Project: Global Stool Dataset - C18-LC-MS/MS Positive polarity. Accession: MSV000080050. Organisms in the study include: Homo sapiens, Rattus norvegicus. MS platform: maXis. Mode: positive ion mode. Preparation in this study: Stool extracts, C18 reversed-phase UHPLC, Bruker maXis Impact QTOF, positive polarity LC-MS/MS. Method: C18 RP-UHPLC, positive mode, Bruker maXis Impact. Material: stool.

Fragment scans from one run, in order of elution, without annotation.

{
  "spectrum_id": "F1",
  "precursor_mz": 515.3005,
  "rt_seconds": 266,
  "mzs": [136.0774, 137.0609, 138.0921, 166.0894, 180.1026, 185.1284, 213.0840, 215.1409, 275.1534, 295.0757, 327.1873, 345.1938, 372.2282, 373.1911, 389.1754, 390.2167, 391.2171, 515.2974],
  "intensities": [18, 21, 25, 18, 49, 21, 23, 25, 21, 20, 22, 29, 21, 17, 32, 96, 23, 100]
}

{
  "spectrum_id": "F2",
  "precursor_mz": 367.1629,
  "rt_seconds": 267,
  "mzs": [95.0644, 109.0671, 124.0874, 130.0665, 155.0731, 155.1152, 159.0867, 162.0929, 166.0874, 169.0997, 177.0519, 180.1034, 195.1199, 215.1443, 217.1271, 247.1455, 255.1766, 264.2110],
  "intensities": [17, 16, 15, 18, 25, 16, 15, 17, 15, 15, 19, 100, 17, 21, 15, 31, 25, 19]
}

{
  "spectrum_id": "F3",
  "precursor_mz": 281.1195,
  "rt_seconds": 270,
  "mzs": [107.0485, 108.0506, 120.0818, 133.0647, 145.0658, 161.0598, 162.0634, 163.0531, 171.0884, 174.0897, 175.0830, 178.0920, 180.1025, 180.1385, 190.0678, 217.0825, 223.0712, 262.1349],
  "intensities": [26, 12, 100, 12, 16, 43, 18, 22, 12, 13, 13, 12, 23, 34, 12, 17, 17, 12]
}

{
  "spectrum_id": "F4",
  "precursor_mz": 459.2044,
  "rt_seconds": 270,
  "mzs": [110.0710, 120.0835, 126.0958, 129.1033, 166.0874, 167.0906, 168.1020, 173.0887, 180.1026, 185.1660, 199.1817, 241.0998, 274.0966, 275.0969, 279.0630, 334.1172, 359.1395, 459.2090],
  "intensities": [5, 7, 7, 7, 100, 16, 6, 5, 10, 7, 7, 6, 31, 7, 5, 5, 6, 6]
}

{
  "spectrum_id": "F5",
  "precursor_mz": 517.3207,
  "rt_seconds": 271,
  "mzs": [110.0723, 116.0724, 137.0590, 150.0952, 156.0728, 162.1049, 170.0621, 180.1065, 207.1281, 208.1092, 213.1355, 225.1361, 226.1387, 227.1445, 261.1556, 273.1253, 386.1912, 517.3177],
  "intensities": [25, 5, 4, 4, 4, 5, 4, 16, 5, 7, 11, 100, 11, 4, 4, 5, 12, 25]
}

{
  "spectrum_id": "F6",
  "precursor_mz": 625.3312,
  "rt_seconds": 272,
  "mzs": [120.0826, 180.1034, 201.1283, 343.1695, 344.1758, 345.1820, 464.2237, 465.2263, 468.2545, 469.2629, 470.2710, 478.0018, 482.2171, 500.2436, 540.0103, 622.0386, 623.0423, 625.3326],
  "intensities": [14, 42, 14, 84, 89, 31, 18, 21, 27, 29, 20, 14, 15, 21, 19, 100, 40, 51]
}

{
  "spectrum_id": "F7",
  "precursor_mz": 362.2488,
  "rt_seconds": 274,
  "mzs": [122.0979, 126.0917, 148.1129, 160.1136, 161.1167, 174.1315, 182.1200, 192.1036, 194.1202, 202.1240, 206.1195, 208.1357, 220.1360, 221.1391, 237.1611, 285.1988, 345.2219, 362.2460],
  "intensities": [4, 5, 3, 21, 4, 2, 4, 3, 11, 4, 7, 5, 100, 15, 7, 10, 10, 3]
}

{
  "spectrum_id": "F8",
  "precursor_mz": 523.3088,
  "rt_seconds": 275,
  "mzs": [111.0484, 120.0814, 126.0921, 130.0881, 136.0777, 145.1045, 164.0757, 168.1044, 180.1057, 198.0910, 202.0585, 221.0722, 233.1601, 262.1147, 328.1254, 464.2199, 470.2347, 521.2910],
  "intensities": [59, 54, 41, 37, 56, 34, 34, 36, 100, 37, 52, 36, 42, 40, 35, 36, 36, 43]
}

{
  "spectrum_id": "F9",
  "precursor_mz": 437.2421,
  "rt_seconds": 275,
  "mzs": [120.0826, 138.0694, 162.0909, 169.1085, 180.1036, 182.0831, 182.1193, 192.1002, 200.0318, 204.1021, 206.1150, 207.1202, 232.0975, 266.1337, 293.1994, 305.1320, 311.1444, 330.1765],
  "intensities": [41, 38, 41, 31, 100, 35, 31, 33, 30, 34, 29, 33, 42, 34, 31, 28, 32, 42]
}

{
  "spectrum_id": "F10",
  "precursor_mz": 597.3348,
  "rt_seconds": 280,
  "mzs": [120.0808, 126.0934, 164.0730, 166.0880, 180.1029, 182.0819, 244.1322, 261.1292, 305.1585, 305.1932, 344.1711, 345.1849, 346.1865, 470.2700, 471.2741, 472.2520, 473.2506, 597.3381],
  "intensities": [15, 12, 12, 17, 29, 13, 9, 7, 8, 18, 8, 77, 15, 60, 15, 95, 34, 100]
}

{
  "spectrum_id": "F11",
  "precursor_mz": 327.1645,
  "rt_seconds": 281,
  "mzs": [103.0563, 105.0748, 120.0823, 122.0371, 131.0507, 133.0661, 135.0808, 137.0623, 145.0661, 151.0774, 157.0671, 163.0775, 164.0759, 170.0793, 175.0768, 180.1044, 187.0754, 235.1110],
  "intensities": [9, 6, 8, 6, 23, 18, 15, 100, 13, 9, 10, 33, 6, 6, 10, 9, 6, 6]
}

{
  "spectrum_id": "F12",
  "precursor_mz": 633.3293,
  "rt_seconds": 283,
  "mzs": [120.0842, 166.0909, 168.1057, 180.1059, 181.1085, 210.1153, 224.1331, 245.1700, 254.1076, 297.1508, 305.1937, 306.1954, 311.1299, 323.1320, 324.1322, 329.1458, 341.1451, 361.1803],
  "intensities": [6, 11, 4, 100, 15, 11, 5, 11, 9, 11, 45, 9, 6, 29, 13, 7, 10, 8]
}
